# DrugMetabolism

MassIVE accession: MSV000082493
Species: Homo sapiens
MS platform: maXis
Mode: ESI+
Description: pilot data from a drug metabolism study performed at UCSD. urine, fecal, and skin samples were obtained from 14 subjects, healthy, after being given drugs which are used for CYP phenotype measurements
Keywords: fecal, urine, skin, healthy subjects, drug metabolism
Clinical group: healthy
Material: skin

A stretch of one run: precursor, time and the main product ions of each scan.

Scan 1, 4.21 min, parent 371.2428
#,Mass,int
1,371.242,100
2,189.109,15
3,125.092,13
4,149.059,12
5,227.126,9
6,127.108,8
7,171.100,7
8,369.371,7
9,356.211,5
10,357.209,5
11,369.302,5
12,221.076,4
13,319.106,4
14,240.087,3
15,326.318,3
16,311.161,3
17,201.151,3
18,83.079,3
19,110.100,3
20,259.123,3
21,203.181,3
22,255.064,3
23,97.097,3
24,179.071,3
25,268.269,3
26,137.130,3
27,209.157,3
28,213.110,3
29,107.083,2
30,222.118,2
31,283.265,2
32,190.096,2
33,121.056,2
34,111.076,2
35,123.110,2
36,340.756,2

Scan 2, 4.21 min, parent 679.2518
#,Mass,int
1,365.136,100
2,337.107,40
3,366.138,21
4,338.112,14
5,365.232,9
6,677.442,6
7,366.234,5
8,363.121,4
9,367.149,4
10,367.245,4
11,677.372,3
12,364.254,3
13,677.338,2
14,411.234,2
15,363.186,2
16,207.105,2
17,676.356,2
18,337.239,2
19,677.203,2
20,264.239,2
21,339.100,2
22,471.935,2
23,123.051,2
24,149.053,2
25,293.088,2
26,504.520,2
27,363.246,2
28,485.371,2
29,507.310,2
30,640.293,2
31,519.765,2
32,520.351,2
33,221.106,2
34,325.212,2
35,337.165,2
36,522.733,2

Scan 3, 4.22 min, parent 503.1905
#,Mass,int
1,149.057,100
2,193.083,21
3,293.106,11
4,501.283,11
5,337.132,11
6,150.060,8
7,501.327,5
8,194.058,4
9,338.128,4
10,105.025,3
11,99.038,3
12,117.095,3
13,346.204,3
14,307.179,3
15,151.055,3
16,235.134,3
17,345.218,3
18,277.123,2
19,179.137,2
20,420.247,2
21,478.833,2
22,345.694,2
23,359.229,2
24,145.046,2
25,203.103,2
26,254.113,2
27,332.192,2
28,205.156,2
29,387.179,2
30,139.106,2
31,205.125,2
32,261.103,2
33,389.061,2
34,441.318,2
35,257.160,2
36,346.182,2

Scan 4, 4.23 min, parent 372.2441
#,Mass,int
1,372.245,100
2,149.057,11
3,356.214,10
4,268.263,6
5,335.223,5
6,228.182,5
7,85.024,5
8,370.293,5
9,339.715,5
10,349.003,5
11,250.097,5
12,272.118,4
13,101.053,4
14,227.128,4
15,269.333,4
16,139.079,3
17,161.098,3
18,234.193,3
19,194.130,3
20,293.210,3
21,326.935,3
22,370.260,3
23,201.116,3
24,203.143,3
25,205.084,3
26,235.128,3
27,335.277,3
28,357.220,3
29,127.108,3
30,338.206,3
31,107.080,3
32,241.073,3
33,295.127,3
34,332.690,3
35,165.111,3
36,311.123,3

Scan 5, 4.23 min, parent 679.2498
#,Mass,int
1,365.136,100
2,337.106,60
3,366.139,28
4,338.110,10
5,677.444,9
6,367.136,7
7,365.221,6
8,367.210,5
9,676.331,5
10,363.217,4
11,676.415,4
12,263.234,3
13,362.251,3
14,368.122,3
15,675.410,3
16,363.133,3
17,225.175,3
18,383.173,3
19,320.677,3
20,337.231,3
21,353.221,3
22,339.239,3
23,663.376,3
24,143.109,2
25,523.269,2
26,351.211,2
27,361.213,2
28,241.145,2
29,494.112,2
30,547.642,2
31,85.094,2
32,261.104,2
33,338.058,2
34,338.151,2
35,367.256,2
36,519.356,2

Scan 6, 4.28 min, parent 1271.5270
#,Mass,int
1,1271.522,100
2,1211.516,9
3,1212.510,8
4,1151.484,5
5,1091.469,4
6,1213.522,4
7,1031.440,3
8,529.291,3
9,1268.582,2
10,213.123,2
11,199.144,2
12,875.452,2
13,667.336,2
14,1214.526,2
15,317.191,2
16,856.419,2
17,1152.506,2
18,1033.433,2
19,959.576,1
20,971.442,1
21,1130.529,1
22,1269.527,1
23,363.129,1
24,507.426,1
25,949.451,1
26,1267.603,1
27,719.709,1
28,1017.532,1
29,1240.382,1
30,461.382,1
31,209.135,1
32,255.139,1
33,1092.451,1
34,1149.079,1
35,337.232,1
36,1045.370,1

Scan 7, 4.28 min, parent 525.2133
#,Mass,int
1,525.209,100
2,523.325,18
3,305.101,13
4,261.111,11
5,409.129,9
6,523.270,9
7,522.340,7
8,175.146,6
9,511.327,5
10,485.258,5
11,261.146,5
12,165.120,5
13,415.276,4
14,157.080,4
15,404.176,4
16,160.990,4
17,147.115,4
18,281.221,4
19,135.072,4
20,247.081,4
21,425.165,4
22,350.141,4
23,177.161,3
24,184.086,3
25,198.115,3
26,199.072,3
27,429.212,3
28,99.071,3
29,213.105,3
30,339.124,3
31,513.240,3
32,283.167,3
33,294.216,3
34,359.247,3
35,368.689,3
36,377.386,3

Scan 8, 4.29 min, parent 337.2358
#,Mass,int
1,337.234,100
2,335.216,9

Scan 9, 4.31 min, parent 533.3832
#,Mass,int
1,533.382,100
2,531.364,54
3,251.130,12
4,247.138,8
5,472.532,7
6,531.270,7
7,512.292,6
8,531.836,6
9,264.241,6
10,297.154,6
11,437.695,6
12,512.255,6
13,293.213,5
14,337.203,5
15,261.114,5
16,196.140,5
17,343.127,5
18,482.943,5
19,269.064,5
20,363.231,5
21,415.293,5
22,207.070,5
23,181.119,5
24,321.197,5
25,420.215,5
26,473.240,5
27,269.135,4
28,281.108,4
29,317.141,4
30,374.225,4
31,235.130,4
32,256.050,4
33,257.189,4
34,393.224,4
35,263.059,4
36,317.212,4

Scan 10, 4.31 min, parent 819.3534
#,Mass,int
1,819.353,100
2,815.453,20
3,817.536,16
4,87.042,15
5,759.349,15
6,789.465,13
7,816.491,13
8,337.101,13
9,781.374,12
10,503.267,12
11,519.239,11
12,511.326,11
13,434.688,11
14,455.221,11
15,817.436,11
16,505.244,10
17,429.257,10
18,531.604,10
19,760.326,10
20,815.520,10
21,699.301,10
22,407.148,10
23,455.335,10
24,315.193,9
25,515.482,9
26,571.107,9
27,428.221,9
28,250.120,9
29,537.710,9
30,321.169,8
31,459.232,8
32,476.273,8
33,645.248,8
34,666.458,8
35,93.067,8
36,273.108,8

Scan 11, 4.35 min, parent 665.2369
#,Mass,int
1,351.119,100
2,337.104,83
3,352.125,20
4,338.112,18
5,663.430,5
6,333.151,4
7,365.147,4
8,661.395,4
9,662.447,4
10,177.112,3
11,662.388,3
12,333.200,3
13,233.114,2
14,662.342,2
15,338.196,2
16,339.110,2
17,353.124,2
18,509.278,2
19,647.418,2
20,193.041,2
21,316.124,2
22,511.850,2
23,143.095,2
24,205.123,2
25,337.229,2
26,440.259,2
27,661.434,2
28,227.124,2
29,335.224,2
30,278.153,2
31,539.201,2
32,649.209,2
33,89.051,2
34,277.190,2
35,308.172,2
36,349.210,2

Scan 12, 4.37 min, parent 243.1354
#,Mass,int
1,243.134,100
2,105.030,8
3,223.061,8
4,226.149,8
5,176.976,6
6,221.070,6
7,109.096,5
8,117.086,5
9,203.062,5

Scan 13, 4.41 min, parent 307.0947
#,Mass,int
1,307.099,100
2,305.150,30
3,167.105,16
4,218.871,13
5,191.134,11
6,199.062,11
7,163.079,9
8,239.126,9
9,147.101,9
10,161.125,8
11,305.207,8
12,262.191,7
13,165.070,7
14,291.190,7
15,165.087,6
16,105.031,6
17,151.069,6
18,249.084,6
19,288.184,6
20,97.097,5
21,119.088,5
22,305.244,5

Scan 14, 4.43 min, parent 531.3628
#,Mass,int
1,529.349,100
2,531.365,80
3,415.294,22
4,213.112,19
5,529.274,17
6,275.125,15
7,382.138,15
8,371.242,15
9,209.113,14
10,354.233,14
11,485.163,14
12,296.142,13
13,295.149,12
14,261.113,12
15,124.079,11
16,457.275,11
17,474.283,11
18,375.254,11
19,113.093,11
20,192.100,11
21,217.149,11
22,528.251,11
23,357.239,10
24,494.339,10
25,227.121,10
26,222.077,9
27,307.151,9
28,385.283,9
29,402.293,9
30,415.253,9
31,471.304,9
32,202.167,9
33,346.187,9
34,386.169,9
35,413.259,9
36,179.105,8

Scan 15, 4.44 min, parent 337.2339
#,Mass,int
1,337.235,100
2,335.215,14

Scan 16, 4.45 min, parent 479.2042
#,Mass,int
1,479.206,100
2,477.291,7
3,247.134,5
4,457.083,4
5,241.176,4
6,260.143,4
7,458.331,4
8,442.379,4
9,152.105,3
10,292.117,3
11,319.215,3
12,188.102,3
13,277.080,3
14,354.198,3
15,355.182,3
16,386.067,3
17,428.189,3
18,123.074,3
19,261.139,3
20,459.303,3
21,133.080,3
22,141.124,3
23,151.070,3
24,407.700,3
25,360.283,3
26,81.066,3
27,191.108,3
28,242.156,3
29,261.174,3
30,291.236,3
31,419.288,3
32,477.359,3
33,187.151,3
34,195.113,3
35,249.162,3
36,435.712,3

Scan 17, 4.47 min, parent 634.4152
#,Mass,int
1,365.137,100
2,454.354,52
3,366.142,22
4,154.081,13
5,632.381,11
6,455.349,10
7,616.412,10
8,436.348,9
9,632.871,7
10,472.366,7
11,293.177,6
12,631.352,5
13,357.151,5
14,337.102,5
15,133.081,4
16,632.823,4
17,424.326,4
18,473.370,4
19,227.126,4
20,407.210,4
21,631.450,4
22,375.247,4
23,540.462,4
24,503.328,4
25,163.075,4
26,437.342,4
27,295.083,4
28,477.792,4
29,631.390,4
30,250.122,3
31,365.075,3
32,442.281,3
33,537.634,3
34,374.222,3
35,234.152,3
36,320.198,3

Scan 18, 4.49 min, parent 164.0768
#,Mass,int
1,105.029,100
2,164.077,42
3,106.033,9
4,105.008,2

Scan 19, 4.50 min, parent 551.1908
#,Mass,int
1,149.057,100
2,193.085,47
3,548.374,24
4,549.341,16
5,150.062,9
6,549.291,6
7,194.088,6
8,341.099,5
9,293.212,4
10,105.029,4
11,548.323,4
12,537.339,4
13,121.059,4
14,338.104,4
15,549.223,4
16,355.216,3
17,381.209,3
18,549.438,3
19,430.699,3
20,299.156,3
21,133.083,3
22,241.231,3
23,385.127,3
24,547.372,3
25,493.211,3
26,547.986,3
27,272.185,2
28,340.230,2
29,181.082,2
30,263.115,2
31,333.217,2
32,338.188,2
33,407.208,2
34,261.114,2
35,289.112,2
36,475.315,2

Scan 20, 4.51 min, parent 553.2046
#,Mass,int
1,553.206,100
2,551.322,16
3,149.057,14
4,333.093,9
5,551.569,8
6,551.642,7
7,193.083,6
8,133.081,3
9,293.212,2
10,550.397,2
11,282.169,2
12,550.063,2
13,550.341,2
14,537.365,2
15,150.058,2
16,146.089,2
17,105.029,2
18,156.992,1
19,399.230,1
20,459.940,1
21,474.348,1
22,550.567,1
23,138.998,1
24,189.104,1
25,454.257,1
26,395.178,1
27,550.310,1
28,227.129,1
29,321.185,1

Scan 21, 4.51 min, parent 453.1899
#,Mass,int
1,453.188,100
2,451.302,9
3,451.262,8
4,417.300,7
5,435.310,4
6,315.694,3
7,451.011,3
8,247.092,3
9,193.103,3
10,444.806,3
11,347.183,3
12,185.125,3
13,437.329,2
14,145.126,2
15,163.134,2
16,83.087,2
17,181.161,2
18,265.205,2
19,331.223,2
20,333.252,2
21,413.127,2
22,95.082,2
23,341.285,2
24,349.031,2
25,164.133,2
26,305.180,2
27,373.345,2
28,81.061,2
29,139.073,2
30,189.120,2
31,308.144,2
32,288.127,2
33,433.274,2
34,450.468,2
35,101.093,2
36,322.304,2

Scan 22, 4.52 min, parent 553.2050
#,Mass,int
1,553.204,100
2,551.324,11
3,551.571,5
4,551.656,5
5,333.095,4
6,537.343,2
7,388.305,2
8,550.341,2
9,245.136,2
10,149.054,1
11,431.166,1
12,89.054,1
13,133.082,1
14,106.044,1
15,225.132,1
16,538.349,1
17,227.129,1
18,334.093,1
19,551.204,1
20,155.100,1
21,549.997,1
22,389.308,1
23,550.622,1
24,367.252,1
25,550.402,1
26,221.146,1
27,188.101,1
28,227.161,1
29,226.120,1
30,451.228,1
31,167.104,1
32,421.231,1
33,291.236,1
34,177.116,1
35,535.322,1

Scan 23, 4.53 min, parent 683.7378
#,Mass,int
1,683.734,100
2,366.140,48
3,365.134,46
4,680.457,28
5,681.744,21
6,337.106,17
7,338.108,16
8,682.080,13
9,681.392,11
10,367.143,11
11,681.470,9
12,133.085,9
13,339.103,8
14,680.361,6
15,188.101,5
16,355.231,5
17,221.143,4
18,89.054,4
19,247.206,4
20,676.409,4
21,337.206,4
22,311.204,4
23,371.174,4
24,184.072,3
25,291.236,3
26,353.179,3
27,681.918,3
28,356.215,3
29,674.407,3
30,277.211,3
31,333.237,3
32,363.174,3
33,661.392,3
34,210.114,3
35,127.141,3
36,87.037,2

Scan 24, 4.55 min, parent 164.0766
#,Mass,int
1,105.029,100
2,164.078,33
3,106.033,18
4,77.032,1

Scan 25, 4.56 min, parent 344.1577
#,Mass,int
1,163.073,100
2,105.029,14
3,164.076,11

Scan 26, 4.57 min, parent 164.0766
#,Mass,int
1,105.029,100
2,164.077,38
3,106.033,13
4,91.051,1

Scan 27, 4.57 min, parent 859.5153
#,Mass,int
1,859.513,100
2,857.535,15
3,857.037,13
4,133.081,4
5,291.234,3
6,856.504,2
7,177.111,2
8,243.149,2
9,89.057,2
10,826.495,2
11,848.522,2
12,311.203,1
13,855.574,1
14,265.162,1
15,221.129,1
16,335.258,1
17,827.013,1
18,856.565,1
19,683.418,1
20,175.099,1
21,407.203,1
22,292.232,1
23,247.205,1
24,749.955,1
25,166.089,1
26,254.147,1
27,210.115,1
28,131.069,1
29,849.012,1
30,513.353,1
31,146.090,1
32,155.097,1
33,165.086,1
34,365.140,1
35,188.101,1
36,371.241,1

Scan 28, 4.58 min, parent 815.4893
#,Mass,int
1,815.487,100
2,813.007,15
3,813.508,14
4,133.083,6
5,177.110,4
6,291.233,3
7,812.476,3
8,221.137,3
9,144.073,2
10,265.164,2
11,175.094,2
12,247.206,2
13,188.107,2
14,89.054,1
15,811.545,1
16,155.095,1
17,782.484,1
18,87.037,1
19,243.151,1
20,147.078,1
21,495.260,1
22,131.070,1
23,309.192,1
24,407.201,1
25,232.135,1
26,292.240,1
27,782.989,1
28,783.481,1
29,804.484,1
30,85.096,1
31,166.086,1
32,127.146,1
33,255.161,1
34,311.201,1
35,289.193,1
36,812.389,1

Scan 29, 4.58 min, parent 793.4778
#,Mass,int
1,793.474,100
2,790.993,15
3,791.497,13
4,133.084,7
5,177.110,5
6,790.461,4
7,291.232,3
8,89.054,3
9,166.089,2
10,221.137,1
11,335.255,1
12,87.040,1
13,265.166,1
14,760.969,1
15,144.075,1
16,782.486,1
17,199.126,1
18,188.102,1
19,131.069,1
20,247.206,1
21,353.219,1
22,121.059,1
23,495.259,1
24,211.131,1
25,85.095,1
26,210.113,1
27,243.151,1
28,292.235,1
29,317.248,1
30,168.103,1
31,117.086,1
32,287.185,1
33,311.707,1
34,175.094,1
35,178.114,1
36,496.265,1

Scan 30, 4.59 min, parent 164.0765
#,Mass,int
1,105.029,100
2,164.077,30
3,106.032,11

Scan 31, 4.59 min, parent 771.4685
#,Mass,int
1,771.461,100
2,768.981,18
3,769.484,12
4,133.083,9
5,177.111,5
6,291.232,5
7,768.450,4
8,221.137,3
9,247.205,3
10,89.055,3
11,243.154,2
12,265.164,2
13,87.040,2
14,427.104,2
15,175.092,2
16,199.126,2
17,767.514,2
18,768.509,2
19,309.190,1
20,760.466,1
21,738.460,1
22,166.087,1
23,292.238,1
24,124.076,1
25,131.067,1
26,121.062,1
27,210.115,1
28,165.090,1
29,335.260,1
30,738.961,1
31,287.178,1
32,155.100,1
33,85.095,1
34,451.230,1
35,117.088,1
36,219.123,1

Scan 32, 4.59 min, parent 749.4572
#,Mass,int
1,749.448,100
2,747.469,16
3,746.967,15
4,133.083,10
5,177.110,7
6,89.054,4
7,746.440,4
8,291.232,4
9,221.137,4
10,265.162,4
11,243.152,3
12,199.125,3
13,247.208,2
14,87.038,2
15,155.097,2
16,738.460,2
17,131.067,2
18,309.191,2
19,121.060,1
20,127.146,1
21,166.090,1
22,292.235,1
23,168.104,1
24,175.095,1
25,144.074,1
26,117.090,1
27,335.260,1
28,451.230,1
29,273.218,1
30,165.086,1
31,738.956,1
32,210.115,1
33,124.078,1
34,287.176,1
35,706.391,1
36,441.270,1

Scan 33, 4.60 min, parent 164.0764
#,Mass,int
1,105.029,100
2,164.076,32
3,106.033,9

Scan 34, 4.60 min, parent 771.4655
#,Mass,int
1,771.461,100
2,768.981,18
3,769.480,16
4,133.083,11
5,89.054,6
6,177.111,6
7,768.452,5
8,291.231,5
9,221.139,4
10,199.126,3
11,265.164,3
12,247.205,3
13,243.155,3
14,768.516,2
15,178.114,2
16,738.959,2
17,760.975,2
18,124.077,2
19,87.040,2
20,427.112,2
21,365.135,1
22,253.142,1
23,292.237,1
24,121.059,1
25,175.097,1
26,254.140,1
27,155.096,1
28,276.155,1
29,144.074,1
30,728.409,1
31,760.471,1
32,166.088,1
33,232.124,1
34,767.518,1
35,287.179,1
36,738.450,1

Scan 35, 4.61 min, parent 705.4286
#,Mass,int
1,365.137,100
2,705.422,34
3,366.140,18
4,702.942,5
5,703.444,4
6,133.083,3
7,177.110,2
8,367.140,2
9,221.137,2
10,702.413,1
11,89.055,1
12,291.233,1

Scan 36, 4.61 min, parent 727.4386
#,Mass,int
1,727.434,100
2,724.955,14
3,725.455,12
4,133.082,7
5,89.054,4
6,291.231,4
7,177.110,4
8,221.137,3
9,247.203,3
10,716.441,2
11,724.423,2
12,165.089,2
13,199.124,2
14,716.945,2
15,155.095,2
16,144.076,2
17,166.088,1
18,265.161,1
19,451.232,1
20,243.152,1
21,335.258,1
22,146.091,1
23,209.114,1
24,210.118,1
25,407.207,1
26,694.424,1
27,175.096,1
28,273.224,1
29,131.067,1
30,469.350,1
31,694.924,1
32,333.212,1
33,235.131,1
34,248.205,1
35,87.041,1
36,664.384,1

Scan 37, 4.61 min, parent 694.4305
#,Mass,int
1,133.084,100
2,691.396,94
3,89.055,64
4,177.110,61
5,254.141,51
6,291.235,46
7,691.895,44
8,144.074,43
9,188.100,41
10,166.088,39
11,691.454,38
12,247.205,36
13,232.131,36
14,210.115,36
15,289.189,30
16,451.226,28
17,333.216,27
18,311.202,24
19,495.254,23
20,333.716,23
21,631.858,23
22,407.210,22
23,692.396,19
24,221.139,19
25,209.112,19
26,692.458,18
27,292.238,18
28,690.904,17
29,175.094,15
30,355.227,14
31,534.336,14
32,335.256,14
33,377.747,14
34,311.712,13

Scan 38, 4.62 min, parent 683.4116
#,Mass,int
1,683.409,100
2,680.932,13
3,681.433,10
4,133.083,7
5,177.110,4
6,89.055,3
7,291.231,3
8,221.136,3
9,680.399,2
10,243.151,2
11,365.139,2
12,366.141,2
13,672.418,2
14,265.165,2
15,199.125,2
16,87.039,2
17,166.090,1
18,672.914,1
19,210.119,1
20,247.202,1
21,131.067,1
22,175.096,1
23,121.063,1
24,337.108,1
25,287.179,1
26,155.097,1
27,85.096,1
28,165.088,1
29,620.875,1
30,451.231,1
31,117.086,1
32,127.144,1
33,335.258,1
34,292.234,1
35,309.191,1
36,650.408,1

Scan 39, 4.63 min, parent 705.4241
#,Mass,int
1,705.421,100
2,365.137,17
3,702.943,12
4,703.446,11
5,133.083,6
6,177.111,3
7,366.137,3
8,702.411,3
9,291.234,3
10,89.055,2
11,188.104,2
12,243.148,2
13,694.428,2
14,221.139,2
15,247.203,2
16,265.166,2
17,144.074,1
18,146.092,1
19,166.089,1
20,147.075,1
21,210.117,1
22,175.092,1
23,87.039,1
24,85.097,1
25,196.105,1
26,672.924,1
27,407.205,1
28,121.061,1
29,155.097,1
30,335.261,1
31,694.948,1
32,695.434,1
33,254.139,1
34,694.917,1
35,367.143,1
36,199.123,1

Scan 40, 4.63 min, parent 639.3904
#,Mass,int
1,639.383,100
2,133.083,7
3,636.900,6
4,637.404,5
5,89.055,4
6,177.109,4
7,636.370,3
8,221.138,3
9,291.231,2
10,628.392,2
11,188.102,2
12,247.205,2
13,165.090,1
14,155.098,1
15,166.090,1
16,146.090,1
17,243.154,1
18,199.124,1
19,131.066,1
20,265.164,1
21,628.892,1
22,85.098,1
23,232.129,1
24,209.116,1
25,121.060,1
26,87.040,1
27,127.143,1
28,339.156,1
29,254.141,1
30,636.438,1
31,134.086,1
32,147.077,1
33,175.095,1
34,210.121,1
35,273.221,1
36,451.235,1
